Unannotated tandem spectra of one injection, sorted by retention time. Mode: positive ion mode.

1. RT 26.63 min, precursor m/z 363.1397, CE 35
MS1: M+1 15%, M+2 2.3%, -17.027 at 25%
> 347.1350 12
> 346.0929 100

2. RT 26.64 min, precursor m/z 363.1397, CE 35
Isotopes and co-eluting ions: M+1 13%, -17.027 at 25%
> 347.1283 13
> 346.0792 100
> 244.1013 2

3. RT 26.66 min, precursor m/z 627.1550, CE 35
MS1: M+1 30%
> 466.1473 7
> 465.0682 100
> 304.0540 2
> 303.0775 26

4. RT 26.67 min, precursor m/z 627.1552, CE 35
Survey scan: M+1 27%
> 466.0561 7
> 465.0160 100
> 304.1628 2
> 303.1182 28

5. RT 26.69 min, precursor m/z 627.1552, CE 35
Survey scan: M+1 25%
> 466.0976 10
> 465.0109 100
> 304.2523 2
> 303.1163 29

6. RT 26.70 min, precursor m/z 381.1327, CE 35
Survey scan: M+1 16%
> 365.1937 9
> 364.0508 100
> 201.8560 8
> 156.0279 2

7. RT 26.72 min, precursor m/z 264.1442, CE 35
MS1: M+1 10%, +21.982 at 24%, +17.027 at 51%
> 102.0252 100

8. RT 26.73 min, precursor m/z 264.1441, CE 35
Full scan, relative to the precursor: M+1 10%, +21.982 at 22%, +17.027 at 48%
> 162.9816 1
> 102.0001 100

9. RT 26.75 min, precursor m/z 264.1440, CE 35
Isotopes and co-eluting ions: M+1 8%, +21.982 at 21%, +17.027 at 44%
> 162.9051 1
> 102.0150 100

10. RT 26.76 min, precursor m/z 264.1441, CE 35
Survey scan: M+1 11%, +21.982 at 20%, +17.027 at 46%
> 163.0069 1
> 101.9888 100

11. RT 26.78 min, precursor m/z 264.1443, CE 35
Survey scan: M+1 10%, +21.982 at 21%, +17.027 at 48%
> 162.8775 1
> 103.0061 1
> 102.0390 100

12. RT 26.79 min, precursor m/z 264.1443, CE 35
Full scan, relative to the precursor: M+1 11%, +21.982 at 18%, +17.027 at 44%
> 162.9757 1
> 103.0656 1
> 102.0315 100

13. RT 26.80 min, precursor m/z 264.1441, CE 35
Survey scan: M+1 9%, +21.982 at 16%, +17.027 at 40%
> 101.9922 100

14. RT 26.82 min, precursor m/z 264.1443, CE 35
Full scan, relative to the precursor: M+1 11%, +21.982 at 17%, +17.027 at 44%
> 101.9867 100

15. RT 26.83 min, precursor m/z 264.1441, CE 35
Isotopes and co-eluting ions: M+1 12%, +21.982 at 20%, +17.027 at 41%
> 162.8221 1
> 101.9856 100

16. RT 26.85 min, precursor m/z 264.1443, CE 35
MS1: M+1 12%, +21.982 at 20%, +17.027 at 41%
> 163.0213 1
> 102.0228 100

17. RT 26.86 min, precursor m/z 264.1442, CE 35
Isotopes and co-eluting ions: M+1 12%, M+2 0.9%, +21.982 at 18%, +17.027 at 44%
> 163.0557 1
> 102.0315 100

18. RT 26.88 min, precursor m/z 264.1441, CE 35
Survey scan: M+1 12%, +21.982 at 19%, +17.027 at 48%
> 101.9962 100

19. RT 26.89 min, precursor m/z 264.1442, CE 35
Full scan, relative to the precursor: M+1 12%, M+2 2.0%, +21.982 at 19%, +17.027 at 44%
> 163.0188 1
> 145.0632 1
> 102.0082 100

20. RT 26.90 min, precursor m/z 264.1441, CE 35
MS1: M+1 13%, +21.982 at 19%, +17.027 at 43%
> 162.9778 1
> 144.9244 1
> 101.9797 100

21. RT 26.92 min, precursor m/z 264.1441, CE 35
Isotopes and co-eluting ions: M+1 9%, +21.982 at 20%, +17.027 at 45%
> 163.0369 1
> 103.1380 1
> 102.1029 100

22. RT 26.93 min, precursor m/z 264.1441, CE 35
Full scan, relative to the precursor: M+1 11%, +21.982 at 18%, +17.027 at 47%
> 101.9877 100

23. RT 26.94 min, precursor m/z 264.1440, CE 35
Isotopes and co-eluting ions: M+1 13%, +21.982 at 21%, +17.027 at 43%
> 162.8951 1
> 145.0401 1
> 102.0134 100

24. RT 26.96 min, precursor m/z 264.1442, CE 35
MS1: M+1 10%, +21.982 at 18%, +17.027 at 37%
> 163.0365 1
> 144.8681 1
> 102.0246 100

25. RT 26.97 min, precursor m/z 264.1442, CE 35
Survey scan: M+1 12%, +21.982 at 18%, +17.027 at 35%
> 163.0323 1
> 101.9914 100

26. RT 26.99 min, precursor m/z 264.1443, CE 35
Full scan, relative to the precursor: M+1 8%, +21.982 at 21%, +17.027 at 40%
> 247.0880 1
> 162.9927 1
> 144.9430 1
> 102.0271 100

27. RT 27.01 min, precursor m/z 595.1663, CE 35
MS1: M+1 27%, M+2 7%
> 434.1833 15
> 433.1530 100

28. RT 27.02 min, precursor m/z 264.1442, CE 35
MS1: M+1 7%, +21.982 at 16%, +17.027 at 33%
> 247.1250 2
> 162.9389 1
> 145.1397 1
> 102.0170 100

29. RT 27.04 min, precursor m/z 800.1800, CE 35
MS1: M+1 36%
> 671.0204 4
> 638.9896 16
> 637.9962 73
> 575.0474 3
> 549.1549 3
> 510.1308 25
> 509.0279 100
> 351.1568 7
> 350.1444 3
> 349.0301 17

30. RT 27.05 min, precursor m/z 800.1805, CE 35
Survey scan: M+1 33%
> 671.0671 4
> 639.0333 16
> 638.0139 74
> 574.9839 3
> 548.9775 3
> 510.0586 22
> 509.0782 100
> 351.1240 9
> 350.0532 3
> 349.0368 18

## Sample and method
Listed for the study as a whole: Lotus japonicus, blank sample
MS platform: LTQ-FT (Thermo Fisher Scientific)
Sample: organism: Lotus japonicus; ecotype: MG-20; tissue: flower
Data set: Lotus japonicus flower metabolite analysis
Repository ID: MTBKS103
